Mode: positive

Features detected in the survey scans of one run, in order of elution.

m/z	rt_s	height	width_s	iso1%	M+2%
230.982	432	7.6e5	25	-	-
307.096	432	4.4e5	16	-	-
291.951	432	3.8e5	13	-	-
186.980	432	3.5e5	19	-	-
302.896	432	2.9e5	85	-	-
255.232	432	2.8e5	44	-	-
249.970	432	2.8e5	50	-	-
257.928	432	2.6e5	54	-	-
224.988	432	2.5e5	25	-	-
275.889	432	1.9e5	31	-	-
158.961	435	6.2e5	54	-	-
332.978	435	5.3e5	35	-	-
266.938	435	5.1e5	22	-	-
309.937	435	4.6e5	50	-	-
304.931	435	4.2e5	85	-	-
197.992	435	3.9e5	69	-	-
141.958	435	3.3e5	28	-	-
239.225	435	2.9e5	25	-	-
307.083	435	2.2e5	25	-	-
271.964	435	2.0e5	16	-	-
145.360	438	6.0e5	16	-	-
291.100	438	5.2e5	22	-	-
320.936	438	2.8e5	104	-	-
384.869	438	1.8e5	16	-	-
244.118	441	4.9e5	13	-	-
283.126	444	4.1e5	13	-	-
145.359	447	1.1e6	19	-	-
244.118	447	4.4e5	31	-	-
288.919	451	3.2e5	82	-	-
139.988	451	1.9e5	44	-	-
254.949	454	1.3e6	13	-	-
217.003	454	1.3e6	16	-	-
204.967	454	1.0e6	35	-	-
286.881	454	9.7e5	19	-	-
306.892	454	6.2e5	16	-	-
304.175	454	5.8e5	35	-	-
266.938	454	5.4e5	25	-	-
213.018	454	5.4e5	38	-	-
331.885	454	4.3e5	16	-	-
300.201	454	4.1e5	38	-	-
